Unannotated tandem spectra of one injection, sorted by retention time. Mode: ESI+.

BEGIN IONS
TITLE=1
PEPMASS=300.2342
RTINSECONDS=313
159.0677 20
160.0741 3
168.0797 3
172.0750 14
173.0798 3
184.0760 20
185.0831 10
186.0907 4
198.0908 2
298.2164 49
300.2327 100
END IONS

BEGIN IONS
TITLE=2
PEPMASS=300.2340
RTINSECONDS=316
145.0458 1
158.0711 1
159.0672 20
160.0699 4
161.0720 1
168.0809 2
172.0756 14
173.0812 2
184.0750 14
185.0815 9
186.0890 5
198.0870 1
199.0907 1
214.1264 1
256.1786 1
298.2159 32
300.2317 100
END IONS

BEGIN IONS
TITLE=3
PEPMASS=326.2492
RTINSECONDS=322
146.0296 4
159.0684 10
160.0669 4
172.0756 35
173.0825 13
183.0714 5
184.0756 20
185.0829 7
186.0885 6
198.0900 20
199.0975 6
200.0996 7
210.0945 3
214.1181 2
225.0965 2
320.0435 3
324.2337 39
326.2469 100
END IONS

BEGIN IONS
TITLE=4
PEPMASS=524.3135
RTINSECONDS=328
129.0618 25
153.1274 28
172.1365 23
211.1312 100
212.1413 26
227.0914 31
240.1160 24
245.0332 26
256.1792 25
263.0390 25
263.1178 73
324.1389 40
331.1382 41
357.1931 64
381.2580 77
382.2580 25
409.1728 38
433.2429 34
END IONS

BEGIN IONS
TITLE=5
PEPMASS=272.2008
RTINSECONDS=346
130.0628 7
148.0552 13
158.0608 9
159.0721 13
172.0776 5
175.0587 9
176.0637 8
184.0757 18
185.0781 10
186.0906 7
187.0907 8
198.0847 9
270.1875 43
272.1993 100
END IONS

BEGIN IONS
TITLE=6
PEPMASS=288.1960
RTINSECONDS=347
69.0659 24
147.0640 47
156.1035 17
158.0607 28
175.0614 100
176.0647 27
186.0521 79
188.0634 36
200.0701 23
201.0832 16
202.0843 19
220.1148 18
286.1806 94
END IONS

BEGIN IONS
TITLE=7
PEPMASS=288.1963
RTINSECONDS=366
146.0547 20
147.0718 13
159.0676 17
175.0642 100
186.0551 44
187.0558 22
188.0717 24
189.0750 42
190.0403 14
200.1172 10
239.1189 15
286.1806 70
END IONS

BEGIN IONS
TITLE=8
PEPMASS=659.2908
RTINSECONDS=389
213.1260 5
337.0247 5
407.2682 7
519.3303 9
581.2474 4
609.5583 6
637.3125 5
638.2783 6
659.2910 100
END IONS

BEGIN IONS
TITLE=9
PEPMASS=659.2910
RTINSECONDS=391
269.1944 6
391.2342 8
392.1930 6
582.2527 8
637.3125 6
659.2892 100
END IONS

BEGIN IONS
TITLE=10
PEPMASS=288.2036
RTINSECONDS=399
146.0567 12
147.0642 10
159.0641 14
174.0558 14
175.0543 40
177.0717 13
184.0778 10
186.0563 46
187.0520 15
188.0633 11
198.1028 14
200.0814 13
201.0772 18
202.0879 19
231.2020 12
245.1694 14
271.1600 12
286.1773 100
END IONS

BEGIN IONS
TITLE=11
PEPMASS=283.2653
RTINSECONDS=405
79.0543 24
81.0656 14
93.0662 17
95.0838 21
105.0678 31
108.0863 13
109.1026 13
110.1035 20
119.0849 13
120.0499 17
135.1076 13
147.0639 18
175.0669 19
183.0644 15
184.0861 13
226.0972 100
227.0970 28
266.1321 18
END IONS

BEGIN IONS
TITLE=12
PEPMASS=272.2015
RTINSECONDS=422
159.0663 49
160.0757 18
172.0777 12
173.0826 11
174.0651 13
175.0588 12
184.0721 71
185.0823 43
186.0809 18
199.1088 15
214.0764 17
270.1891 100
END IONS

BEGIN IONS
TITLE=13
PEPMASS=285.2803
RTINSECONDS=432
103.0508 25
131.0682 31
140.0767 35
146.0575 100
147.0722 29
148.1098 25
160.0826 49
172.0722 73
175.0597 55
176.0726 31
178.0488 49
184.0781 36
186.0567 92
188.0689 49
198.0867 97
199.0732 47
201.0928 29
226.1326 31
END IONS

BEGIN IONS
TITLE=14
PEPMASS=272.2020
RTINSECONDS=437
159.0626 14
161.0722 5
172.0842 9
175.0588 6
184.0770 32
185.0859 22
198.0938 7
270.1905 54
272.1983 100
END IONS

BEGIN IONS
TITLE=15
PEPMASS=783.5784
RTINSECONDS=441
161.1119 2
288.2061 2
301.1442 7
303.1438 2
391.2802 30
392.2821 11
393.2955 52
394.2991 17
413.2619 100
414.2640 25
415.2623 5
431.2964 2
621.9882 3
END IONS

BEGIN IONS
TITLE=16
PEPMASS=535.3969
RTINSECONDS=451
183.1447 8
223.1256 17
224.1120 9
257.1793 9
279.1571 11
451.2562 8
535.3931 100
END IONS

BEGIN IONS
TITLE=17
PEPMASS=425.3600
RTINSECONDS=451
196.1694 8
211.0836 7
257.1793 5
272.2146 5
423.3199 22
425.3561 100
END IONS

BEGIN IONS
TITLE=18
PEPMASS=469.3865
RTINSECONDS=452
97.1020 7
159.1122 13
207.2121 7
236.9455 12
254.2336 8
278.1037 6
288.1637 10
346.3322 8
431.7703 12
435.3271 7
467.4102 7
469.3800 100
END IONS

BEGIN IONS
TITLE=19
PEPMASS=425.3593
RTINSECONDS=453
107.0814 3
197.1257 2
233.1538 3
347.3053 2
365.2423 4
391.2683 3
394.2780 2
407.2928 13
408.2932 3
423.3228 100
END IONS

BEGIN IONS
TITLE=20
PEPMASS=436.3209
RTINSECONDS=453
334.2101 2
337.2935 2
350.2098 2
351.2005 3
376.6961 2
378.2362 4
380.2527 14
381.2690 4
407.2548 3
420.2676 2
421.2895 3
422.2865 2
433.3608 3
434.3496 1
436.3163 100
END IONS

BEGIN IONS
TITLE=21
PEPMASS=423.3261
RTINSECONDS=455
97.1019 4
110.0967 3
123.1140 4
125.1236 4
150.0225 4
151.0323 3
192.1370 4
214.0851 3
239.1086 4
365.3272 3
391.2552 3
392.2703 5
393.2710 4
407.2956 12
408.2928 4
409.3151 4
421.3276 3
423.3247 100
END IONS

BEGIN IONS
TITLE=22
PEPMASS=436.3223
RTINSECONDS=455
124.1203 3
149.0181 3
294.1997 3
352.2163 7
365.2176 5
380.2607 14
381.2497 4
402.4962 5
420.2817 9
421.2853 4
436.3201 100
END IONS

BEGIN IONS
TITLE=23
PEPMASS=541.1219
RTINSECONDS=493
81.0675 7
123.1212 8
149.0416 8
151.0403 9
175.1513 8
185.1340 11
201.1734 10
211.0743 8
241.0841 6
269.0059 9
282.0652 7
299.0689 14
501.3456 6
539.4352 5
541.1178 100
END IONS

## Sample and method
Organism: Pseudomonas aeruginosa
Instrument: microTOF LC
Preparation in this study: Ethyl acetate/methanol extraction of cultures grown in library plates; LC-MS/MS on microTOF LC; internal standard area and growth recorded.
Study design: A full P. aeruginosa PA14 transposon mutant library was grown in plates and extracted with ethyl acetate/methanol. Extracts were analyzed by LC-MS/MS to link individual gene disruptions to changes in metabolite production.
Genotype: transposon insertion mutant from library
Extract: ethyl acetate/methanol
Strain: PA14
Study: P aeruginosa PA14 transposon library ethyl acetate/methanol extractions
